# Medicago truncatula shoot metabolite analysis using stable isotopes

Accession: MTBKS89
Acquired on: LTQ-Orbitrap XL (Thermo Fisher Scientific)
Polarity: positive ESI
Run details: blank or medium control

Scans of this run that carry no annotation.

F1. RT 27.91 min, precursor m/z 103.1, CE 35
m/z, RA
99.7, 22
90.7, 397
82.6, 29
81.8, 726
59.9, 999

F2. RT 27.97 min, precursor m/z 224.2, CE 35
m/z, RA
212.9, 39
209.2, 654
208.2, 102
207.1, 999
206.1, 140
201.0, 102
196.2, 561
195.1, 147
183.0, 983
182.2, 189

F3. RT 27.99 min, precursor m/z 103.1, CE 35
m/z, RA
90.7, 549
81.8, 866
59.9, 999

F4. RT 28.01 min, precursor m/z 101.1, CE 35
m/z, RA
82.9, 23
59.9, 999
58.9, 494
57.1, 36

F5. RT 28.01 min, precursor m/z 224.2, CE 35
m/z, RA
224.2, 66
209.2, 556
208.1, 103
207.2, 977
206.2, 122
201.0, 103
196.2, 511
195.2, 122
183.0, 999
182.2, 130

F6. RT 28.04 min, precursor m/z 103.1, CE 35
m/z, RA
99.7, 28
91.5, 21
90.7, 351
81.9, 688
59.9, 999

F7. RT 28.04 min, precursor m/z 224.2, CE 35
m/z, RA
224.1, 105
209.2, 514
208.1, 96
207.2, 999
206.1, 107
201.0, 115
196.3, 441
195.2, 92
183.1, 847
182.3, 114

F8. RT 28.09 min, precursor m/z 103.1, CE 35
m/z, RA
91.5, 22
90.7, 533
82.5, 41
81.8, 928
60.0, 999

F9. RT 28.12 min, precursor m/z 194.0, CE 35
m/z, RA
194.1, 34
177.2, 25
176.1, 68
175.3, 35
171.0, 48
166.1, 27
162.2, 33
152.9, 999
135.1, 285
58.0, 48

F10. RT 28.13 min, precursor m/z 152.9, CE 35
m/z, RA
135.2, 849
126.0, 236
125.1, 334
112.0, 999
111.0, 611
109.0, 363
107.1, 183
97.0, 126
95.1, 177
93.1, 229

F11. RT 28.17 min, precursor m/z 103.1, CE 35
m/z, RA
90.7, 403
82.4, 27
81.8, 797
59.9, 999

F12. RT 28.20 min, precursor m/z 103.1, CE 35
m/z, RA
90.8, 319
82.5, 26
81.8, 776
59.9, 999

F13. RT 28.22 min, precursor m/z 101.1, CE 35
m/z, RA
89.5, 21
82.9, 33
60.0, 999
59.0, 518
57.0, 27

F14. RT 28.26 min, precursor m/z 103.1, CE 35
m/z, RA
99.7, 32
90.8, 380
81.8, 711
60.0, 999

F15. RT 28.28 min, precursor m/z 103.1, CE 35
m/z, RA
99.1, 22
90.4, 558
81.5, 999
60.0, 21

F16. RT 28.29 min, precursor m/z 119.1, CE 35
m/z, RA
119.0, 289
110.0, 498
108.2, 101
107.5, 143
106.9, 159
99.1, 104
98.3, 999
91.0, 221
69.1, 193
60.0, 269

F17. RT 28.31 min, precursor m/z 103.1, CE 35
m/z, RA
99.1, 31
91.0, 47
90.3, 512
81.5, 999
60.0, 24

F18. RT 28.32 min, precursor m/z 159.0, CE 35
m/z, RA
138.2, 42
131.1, 59
129.0, 104
118.0, 134
116.9, 81
115.0, 184
114.0, 46
112.9, 65
96.9, 999
91.0, 152

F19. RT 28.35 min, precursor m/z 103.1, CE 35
m/z, RA
99.2, 24
90.3, 443
81.5, 999

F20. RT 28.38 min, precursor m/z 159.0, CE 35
m/z, RA
138.1, 46
131.1, 57
128.9, 117
118.0, 120
117.2, 101
115.0, 175
112.9, 58
106.9, 49
96.9, 999
91.0, 136

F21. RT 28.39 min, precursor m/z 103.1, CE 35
m/z, RA
99.2, 24
91.0, 44
90.3, 568
81.5, 999
60.0, 28

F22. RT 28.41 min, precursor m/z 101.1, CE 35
m/z, RA
89.2, 57
83.0, 36
80.4, 56
59.9, 999
59.0, 575
57.1, 38

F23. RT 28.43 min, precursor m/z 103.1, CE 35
m/z, RA
99.2, 23
90.4, 629
81.5, 999
60.0, 27

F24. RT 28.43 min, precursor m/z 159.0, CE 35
m/z, RA
138.0, 56
131.1, 70
129.0, 113
118.0, 112
117.1, 92
114.9, 181
114.0, 50
112.9, 87
97.0, 999
91.0, 162

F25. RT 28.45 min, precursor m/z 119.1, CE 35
m/z, RA
118.9, 444
116.3, 79
110.0, 744
107.3, 615
101.0, 90
99.1, 194
98.4, 999
91.0, 350
69.0, 296
59.9, 431

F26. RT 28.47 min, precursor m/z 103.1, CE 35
m/z, RA
90.4, 334
81.6, 999

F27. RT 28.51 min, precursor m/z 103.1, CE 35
m/z, RA
90.4, 323
81.6, 999

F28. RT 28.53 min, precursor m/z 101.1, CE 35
m/z, RA
83.0, 21
60.0, 999
59.0, 527
57.0, 48

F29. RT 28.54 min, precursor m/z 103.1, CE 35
m/z, RA
99.1, 20
90.4, 566
81.5, 999
60.0, 22

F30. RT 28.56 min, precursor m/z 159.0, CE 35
m/z, RA
138.3, 112
131.0, 49
128.9, 118
117.9, 164
117.0, 105
115.0, 185
112.9, 79
106.9, 58
96.9, 999
90.9, 131
